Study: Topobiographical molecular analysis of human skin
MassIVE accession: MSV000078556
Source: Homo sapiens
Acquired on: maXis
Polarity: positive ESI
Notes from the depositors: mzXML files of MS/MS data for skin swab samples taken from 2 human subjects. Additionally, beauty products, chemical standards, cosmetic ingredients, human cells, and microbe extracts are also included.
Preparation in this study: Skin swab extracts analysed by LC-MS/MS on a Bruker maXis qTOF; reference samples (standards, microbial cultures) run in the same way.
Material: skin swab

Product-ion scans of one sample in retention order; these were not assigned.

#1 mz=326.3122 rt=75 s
strong (>30%): 285.2777
medium (5-30%): 95.0846 103.0737 109.1017 123.1170 133.0901 138.1372 151.1511 172.1117 177.1560 188.0489 201.1798 223.2208 233.2218 243.2218 265.2432 267.2696 273.1357 286.2878 303.2867 306.3027 309.2395

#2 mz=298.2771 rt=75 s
strong (>30%): 257.2473
medium (5-30%): 103.0737 104.0732 109.0993 111.1191 121.1043 123.1214 125.1268 139.1092 139.1498 153.1252 173.1513 177.1481 197.1926 219.1934 227.0307 239.0878 239.2354 247.0911 272.9583 275.2562 277.0862

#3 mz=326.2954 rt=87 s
strong (>30%): 285.2781
medium (5-30%): 123.1168 125.1361 131.1136 140.1165 142.1619 153.1597 187.1694 190.9336 205.1728 212.0066 230.2167 237.2225 243.2405 251.1046 267.2657 268.2677 285.0692 286.2775 286.3227 303.2929 304.2846

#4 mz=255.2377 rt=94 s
strong (>30%): 103.0743 111.0786 117.0955 121.0991 127.1107 131.1075 135.1125 139.1095 145.1236 157.1168 159.1386 163.1456 164.1568 167.0710 167.1433 177.1596 193.1958 215.0513 215.2053 219.1701 219.2114 237.1552

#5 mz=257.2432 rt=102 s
strong (>30%): 97.0988 103.0744 117.0887 123.1194 125.0983 139.1101 150.1360 153.1259 159.1387 163.1484 181.1530 184.1165 219.2100 220.2131 238.2248
medium (5-30%): 99.0783 101.0611 106.0356 115.0792 145.1186 167.1435 175.1112

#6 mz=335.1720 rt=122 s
strong (>30%): 335.1680
medium (5-30%): 118.0651 137.0608 149.0613 151.1097 159.0893 167.0685 179.0640 199.1015 205.0961 227.1562 245.1234 257.2220 270.0071 271.1158 291.1167 293.1962 311.1763 316.1799 333.1421

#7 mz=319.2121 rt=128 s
strong (>30%): 171.0995
medium (5-30%): 124.1204 128.0899 137.0273 138.0649 159.1093 172.1027 173.1253 182.0614 192.1002 217.0355 222.0847 263.0901 289.0407
weak (<5%): 149.0564 173.1044 209.0814 212.0153 225.0893 233.0824 265.1289 300.2027

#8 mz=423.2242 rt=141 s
strong (>30%): 423.2187
medium (5-30%): 154.0887 189.0892 193.0134 209.0814 233.1703 235.1417 252.1187 284.1535 305.1592 311.2147 325.1010 331.1187 351.1253 366.1510 397.0280 403.2639
weak (<5%): 150.0338 191.0545 204.0665 354.2579 378.2289

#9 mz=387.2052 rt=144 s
strong (>30%): 207.1377
medium (5-30%): 95.0824 108.0597 121.0650 123.0803 124.1226 127.0771 134.0898 135.1140 147.1136 149.0946 165.0623 173.0599 177.1118 194.8351 208.1389 225.1571 228.0619 265.1645 325.1369 371.2274 385.2221

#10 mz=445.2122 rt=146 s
strong (>30%): 265.1434
medium (5-30%): 101.0592 133.0862 177.1122 217.1232 247.1304 266.1484 287.1544 295.1687 440.2222
weak (<5%): 89.0644 97.0310 107.0824 158.0663 172.0832 191.0876 211.1218 248.1326 251.1417 262.1205 277.0998 286.0706

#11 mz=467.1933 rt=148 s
strong (>30%): 467.1886
medium (5-30%): 151.9932 154.0986 169.1951 225.1098 239.0867 249.1174 251.1251 253.1405 279.1720 302.1106 304.0592 316.0701 335.1539 349.1425 404.1267 434.1817 443.2430 452.2373 465.2187

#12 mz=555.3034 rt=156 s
strong (>30%): 555.2998
medium (5-30%): 93.0366 111.0751 181.0503 181.0807 192.0147 199.0901 227.0991 241.0532 269.1418 273.1292 295.1499 299.1941 309.1337 313.1522 323.1602 337.1065 338.1047 353.1473 424.6811 535.3113 552.7711

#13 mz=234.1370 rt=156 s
strong (>30%): 173.0815 217.1061
medium (5-30%): 111.0436 129.0558 144.0980 155.0713 174.0840 199.0995 214.0668 218.1076
weak (<5%): 120.0848 125.0941 137.0482 137.0994 149.0636 155.1022 175.0876 177.0899 216.0991 219.0669 232.0816

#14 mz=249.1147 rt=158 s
strong (>30%): 249.1116
medium (5-30%): 115.0556 116.0610 127.0536 128.0639 129.0674 141.0688 145.0638 155.0590 159.0786 160.0746 170.0781 173.0982 187.0756 189.0899 201.0896 204.0791 217.0881 221.1108 230.1111 231.0980 233.1126

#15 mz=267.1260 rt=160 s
strong (>30%): 249.1113
medium (5-30%): 115.0566 128.0632 139.0782 157.0893 158.0676 159.0790 160.0535 167.0788 170.0677 187.0770 189.0955 201.0586 207.0990 221.1187 223.0545 231.1000 233.1277 233.2209 237.1100 250.1146 265.1377

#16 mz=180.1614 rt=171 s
strong (>30%): 107.0704 163.1333
medium (5-30%): 97.9740 97.9890 101.0960 105.0732 109.0333 109.0748 110.0466 123.0079 126.0409 133.0641 138.0625 141.9625 147.0477 153.0645 154.0713 160.0709 161.0578 162.0645 164.1326 165.0240

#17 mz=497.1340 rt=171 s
strong (>30%): 181.0492 325.0930
medium (5-30%): 121.0256 140.0486 151.0363 153.0520 167.0632 171.0689 182.0643 183.0538 195.0905 199.0606 284.0832 326.0880 337.1025 339.1885 343.1045 344.1044 442.1471 477.2092 489.9622 495.1915

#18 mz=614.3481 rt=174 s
strong (>30%): 153.0162 303.0868 304.0854 345.0894 432.1472 449.1519 614.3403
medium (5-30%): 107.0474 177.1111 224.0385 234.1246 285.0760 311.3024 318.0455 369.1741 413.1331 435.1642 465.1451 524.2384 551.8275 571.0993 605.6735

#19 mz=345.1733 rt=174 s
strong (>30%): 185.1152
medium (5-30%): 103.0556 133.0672 137.0584 138.0634 163.0746 165.0905 181.0485 186.1160 191.0346 202.0778 231.1348 295.1305
weak (<5%): 119.0479 122.0366 123.0447 135.0806 175.0798 203.1099 263.1085 268.0993 327.1628

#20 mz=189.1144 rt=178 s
strong (>30%): 97.1021 125.0965 171.1028 189.1124
medium (5-30%): 98.1079 105.9640 107.0890 126.0982 127.1017 131.0842 133.1006 137.0901 137.9902 138.9822 143.1062 145.9321 149.9434 153.0933 167.0581 167.9845 172.1045 187.1242

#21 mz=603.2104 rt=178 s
strong (>30%): 603.2030
medium (5-30%): 149.0516 173.0626 181.0461 182.0533 209.0584 227.0574 250.0566 266.0459 289.1364 291.1232 295.1330 365.1209 365.1883 376.0861 411.1998 415.1575 441.1445 522.5284 588.2596 588.6261 601.0099

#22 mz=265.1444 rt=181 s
strong (>30%): 265.1415
medium (5-30%): 109.1018 115.0558 128.0606 129.0660 145.0608 157.0645 173.0613 190.0645 205.0861 209.1189 217.0861 227.0660 229.1400 241.0348 249.1465 251.0367 263.0816 263.1201
weak (<5%): 130.0799 185.0134 191.1425

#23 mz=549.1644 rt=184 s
strong (>30%): 122.0625 145.0807 181.0435 215.1359 237.0053 243.1260 248.9137 265.1430 300.1718 305.1433 307.1508 309.1592 349.0239 378.0900 415.2658 419.6692 425.0913 439.1634 511.5389 519.9957 545.7824 547.1866

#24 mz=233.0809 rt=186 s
strong (>30%): 217.1062 233.0777
medium (5-30%): 95.0824 107.0741 113.9657 119.0891 120.0805 130.9999 143.9931 148.0992 150.0703 155.0701 156.0744 172.0701 173.0796 175.0744 175.1060 184.0195 185.0891 187.1260 218.1073 231.1770

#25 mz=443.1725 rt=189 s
strong (>30%): 233.0796
medium (5-30%): 133.0856 137.0621 143.1117 167.0709 177.1111 181.0968 208.1084 221.1434 233.7565 234.0832 235.0925 235.1334 254.1032 273.0734 295.1191 349.1424 349.3542 403.3397 426.2435 437.2318 440.2594

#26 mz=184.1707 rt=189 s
strong (>30%): 184.1698
medium (5-30%): 110.0278 123.0418 123.1190 127.1087 141.9594 144.0288 154.0643 156.1359 163.1135 164.1185 167.0889 170.0574 182.0478 182.1927

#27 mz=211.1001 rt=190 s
strong (>30%): 105.0336 149.0599
medium (5-30%): 106.0367 148.9205 150.0638 193.1211
weak (<5%): 91.0567 100.0504 123.0440 123.1124 127.9639 130.1207 134.1060 162.0544 175.0971 177.0238 187.0879 190.1186 191.1122 195.0961 196.1082 209.1677

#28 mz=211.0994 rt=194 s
strong (>30%): 105.0331 149.0599
medium (5-30%): 105.0695 106.0327 106.0745 107.0844 123.0837 139.0688 147.0774 148.0362 150.0636 159.0691 175.0928 183.0901 192.1029 193.1186 209.1561
weak (<5%): 191.1007

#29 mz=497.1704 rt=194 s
strong (>30%): 151.0388 152.0436 169.0484 185.0802 295.0779 313.0910
medium (5-30%): 110.0424 125.0558 153.0537 177.1138 178.0623 186.0807 211.0610 275.0913 279.1357 280.1405 287.0734 297.1519 314.0941 437.7476 452.1485 495.2991

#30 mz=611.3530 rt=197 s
strong (>30%): 133.0870 239.1068 349.1863 393.2056 600.3378 600.8484 601.3467 608.3134 608.8497 609.2279 609.3485 609.8484
medium (5-30%): 123.0793 238.1358 313.1010 329.1752 351.2036 481.2612 586.3080 590.8623 599.3471 601.8187

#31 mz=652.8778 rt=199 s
strong (>30%): 199.0901 650.3985 650.8953 652.8793
medium (5-30%): 119.0521 135.0700 195.1296 200.1069 230.0569 269.1191 291.1197 303.1378 335.1866 351.2047 393.2119 399.1423 415.1237 437.2379 481.2598 512.2986 566.8027 641.8895

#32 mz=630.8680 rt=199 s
strong (>30%): 622.3427 630.8603
medium (5-30%): 133.0854 137.0552 177.1066 207.0681 209.0871 261.1329 283.1772 349.1853 369.1091 411.4779 437.2278 481.2568 523.2668 619.8574 620.3710 620.8694 622.8495 623.3503 628.3762 628.8831

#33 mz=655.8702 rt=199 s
strong (>30%): 184.0788 393.1969 644.3575 652.3460 652.8665 653.3740 653.8746
medium (5-30%): 153.0613 157.1018 206.0880 207.0538 334.1828 343.1392 350.1797 351.2259 365.1891 527.7448 555.0921 602.3411 644.8566 653.2005 653.3172

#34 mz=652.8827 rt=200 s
strong (>30%): 133.0863 641.8745 644.8666 650.3912 650.8932 652.8735
medium (5-30%): 113.0586 121.0913 129.0706 155.0750 156.0992 197.0449 323.1357 454.0658 503.2671 522.2830 580.8571 607.3777 633.8544 633.9395 642.8924 645.4041

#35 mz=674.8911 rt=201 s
strong (>30%): 133.0857 674.8832
medium (5-30%): 99.0422 124.0916 181.0485 271.1811 305.1627 311.2603 313.0867 331.1079 331.1589 335.1809 351.2073 365.1304 409.2146 436.2390 437.2426 481.2631 663.8965 666.8802 672.4089 672.9124

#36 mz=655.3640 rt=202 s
strong (>30%): 652.8755 653.3734 655.3577
medium (5-30%): 177.1148 217.0987 229.1193 261.1245 271.0894 303.1862 305.1570 308.1045 312.0008 457.1677 525.2710 622.8602 627.2343 642.3264 644.3583 644.8627 645.3760 652.0018 652.3483

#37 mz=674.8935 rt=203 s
strong (>30%): 151.0375 163.0784 181.0507 313.0896 663.8895 672.4025 672.9122 674.8879
medium (5-30%): 133.0851 138.0695 190.1431 199.0637 221.1404 243.1031 335.1792 343.1038 497.2780 580.3248 636.3190 666.8803 672.6414 673.2797

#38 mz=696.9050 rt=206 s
strong (>30%): 694.4186 696.8969
medium (5-30%): 133.0841 155.0723 166.0907 181.0476 239.1494 243.1165 284.8712 303.6815 343.1023 349.1811 384.0042 481.2606 558.1316 569.3112 609.2800 685.9064 686.4093 688.3847 694.9248 695.3426

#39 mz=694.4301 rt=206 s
strong (>30%): 481.2643 685.9042 694.4222
medium (5-30%): 113.0620 119.0456 133.0868 151.0974 177.1167 259.0809 261.1337 291.1638 309.6664 345.1486 365.1306 375.2498 393.2145 506.3043 554.2306 686.4042 688.3844 688.8882 689.8592

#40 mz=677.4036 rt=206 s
strong (>30%): 677.3948
medium (5-30%): 91.0529 132.0807 134.0944 151.0376 152.0411 179.0771 295.0782 301.1265 309.2012 313.0894 327.1726 333.1635 343.1005 344.1102 451.2738 462.0822 645.0806 674.6077 674.8797 675.3867 675.8866

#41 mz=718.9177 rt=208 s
strong (>30%): 133.0842 716.4382 716.9338
medium (5-30%): 151.0925 177.1117 181.0476 226.1413 233.0792 237.1489 343.1028 349.1849 391.2205 437.2348 481.2727 570.3369 580.2387 642.1147 708.4311 710.4051 710.8989 711.4190 717.3528

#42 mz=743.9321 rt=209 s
strong (>30%): 134.0876 261.1339 481.2497 732.4047 740.9224 741.4247 741.9221 742.3975
medium (5-30%): 113.0578 132.1081 167.0710 264.1392 349.1885 401.1655 437.1489 437.2445 452.2628 624.2008 649.1572 740.2014 740.8613 742.3298

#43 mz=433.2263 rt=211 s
strong (>30%): 107.0477 307.1685
medium (5-30%): 108.0526 129.0698 131.0492 133.0505 147.0797 157.0669 173.0968 187.1115 189.1270 205.0846 235.0929 265.1115 308.1696 349.1805 361.1766 362.1797 379.1867 401.1692 419.1914 433.2290

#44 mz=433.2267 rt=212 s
strong (>30%): 107.0481 187.1128 307.1685
medium (5-30%): 108.0529 131.0493 145.0632 157.0621 159.0803 173.0601 173.0956 186.0694 189.1315 306.1706 308.1726 309.1782 343.1659 349.1782 350.1833 354.1717 361.1776 362.1817 380.1913

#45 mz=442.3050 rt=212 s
strong (>30%): 442.2997
medium (5-30%): 103.0757 107.0452 117.0884 129.0912 133.0862 145.0830 147.1025 148.1063 173.1168 177.0925 177.1137 196.0134 218.1596 233.1490 235.1599 265.1708 297.1890 318.1163 425.2802 427.1716 427.2921

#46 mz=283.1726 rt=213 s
strong (>30%): 107.0494
medium (5-30%): 103.0751 105.0695 123.1159 133.0658 147.0803 149.1348 153.1276 173.1566 189.1264 190.1304 194.0837 196.1666 197.1982 201.1855 211.0735 243.2304 252.1957 254.1602 261.2357 265.2534 281.1460

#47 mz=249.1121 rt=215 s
strong (>30%): 249.1099
medium (5-30%): 105.0675 133.1109 137.0575 145.1093 149.0272 151.9785 156.0917 161.0975 187.1449 189.1329 191.9844 193.1166 197.1405 229.1917 232.1514 233.1249 233.1885 237.0847 247.1157
weak (<5%): 193.0658

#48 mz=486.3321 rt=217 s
strong (>30%): 486.3280
medium (5-30%): 103.0801 126.0906 129.0900 131.0681 133.0860 147.0992 158.1176 167.0041 175.0871 177.1115 191.1263 203.0765 231.0288 232.1301 252.0474 352.2513 353.1362 353.2184 373.1191 469.3076 470.3033

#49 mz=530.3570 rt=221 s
strong (>30%): 530.3552
medium (5-30%): 103.0738 121.0694 124.0795 129.0927 132.0829 133.0860 135.1047 155.0675 161.0966 173.1213 177.1108 183.1144 199.1243 205.1216 217.1526 221.1355 239.1525 278.1331 302.1036 318.1093 325.2050

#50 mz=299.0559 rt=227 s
strong (>30%): 297.0554 299.0526
medium (5-30%): 158.9765 160.9734 200.9859 202.9842 255.0072 257.0040 257.2466
weak (<5%): 102.0437 109.0766 109.0956 141.0694 172.9931 176.0370 181.1637 211.0057 239.2289 256.0086 258.2487 275.2569

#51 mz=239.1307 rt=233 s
strong (>30%): 105.0349 163.0754
medium (5-30%): 91.0491 97.1014 106.0381 119.0869 123.0396 163.1546 164.0797 182.0854 184.9538 201.1630 205.1985 219.2023

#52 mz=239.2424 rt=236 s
strong (>30%): 105.0336 163.0752
medium (5-30%): 106.0377 112.0980 136.1188 160.0385 164.0807 165.0774 166.0216 178.0411 208.0564 219.1529 220.1523
weak (<5%): 237.1138

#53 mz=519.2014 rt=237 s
strong (>30%): 125.0992 143.0334 167.9279 209.9247 266.0136 267.1033 275.1705 285.1106 291.2053 307.1841 330.0309 377.7847 401.2346 451.4727 459.2961 483.2657 498.4874 502.1752 503.2570 507.4951 508.4903 517.2800

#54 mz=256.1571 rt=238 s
strong (>30%): 163.0757
medium (5-30%): 105.0341 164.0789
weak (<5%): 123.0441 165.0796

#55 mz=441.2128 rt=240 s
strong (>30%): 441.2100
medium (5-30%): 124.0495 153.0735 184.0734 193.0713 207.1454 228.0829 236.0755 239.1555 243.1072 272.1903 285.1162 287.0801 288.1084 299.0866 325.1225 335.2812 369.1460 370.1602 403.2599 407.1980 439.2094

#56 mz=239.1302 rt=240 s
strong (>30%): 105.0333 163.0750
medium (5-30%): 117.0913 137.1366 155.1046 164.0787 165.1236 219.1346 223.1330 228.1549 237.0839 237.2194
weak (<5%): 123.0396 123.1166 153.0957 156.0743 163.0302 181.0433 193.1155 203.1445 221.1021 236.0663

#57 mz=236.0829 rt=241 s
strong (>30%): 163.0738 236.0803
medium (5-30%): 105.0328 117.0883 145.0143 155.0706 156.0707 163.0277 167.0366 219.1449 229.0837
weak (<5%): 100.9899 123.0422 124.0140 147.0171 151.0313 157.0202 185.0116 205.1641 214.0809 217.1053 219.0844

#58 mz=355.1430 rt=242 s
strong (>30%): 236.0795
medium (5-30%): 111.0478 124.0405 155.0696 160.0634 167.0425 167.1067 181.0271 181.0565 192.0835 215.0860 238.0743 245.0701 273.0644 277.1589 291.0816 301.1779 312.0497 312.1972 320.2046 343.6841 355.1394

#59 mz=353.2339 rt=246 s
strong (>30%): 353.2297
medium (5-30%): 100.0524 105.0756 111.1191 161.1319 200.0563 209.1101 251.1785 254.0969 287.2014 295.1260 312.0044 315.0530 315.0883 328.1624 335.2340 337.1989 351.1714 351.2163

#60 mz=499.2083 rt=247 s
strong (>30%): 499.2151
medium (5-30%): 98.9754 107.0412 183.1063 219.1405 259.0934 259.1289 405.1425 409.2708 437.1571 469.6519 479.2462 479.2962 483.5013 496.9445 497.2412 497.2947
weak (<5%): 191.0985 262.1106 347.1763 380.6804 391.1748

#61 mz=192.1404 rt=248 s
strong (>30%): 119.0480 192.1365
medium (5-30%): 91.0515 100.0763 107.0906 118.0673 120.0527 121.0695 122.1086 135.1164 161.0588 167.9794 175.1437

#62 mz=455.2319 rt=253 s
strong (>30%): 124.9880 125.1014 140.0154 143.1046 145.0711 152.0423 162.0696 170.0549 179.0799 240.1360 246.1391 247.1383 264.1684 267.1237 267.1593 277.1472 311.1693 361.1127 401.1732 409.1906 435.3094 453.2033

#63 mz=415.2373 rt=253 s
strong (>30%): 415.2349
medium (5-30%): 105.0695 167.0864 170.0964 171.0779 171.1054 177.0915 189.1110 195.0739 197.1174 203.1163 225.0903 227.1291 228.1243 242.1133 245.1404 261.9144 263.1224 314.2068 390.1062 397.2186 399.1305
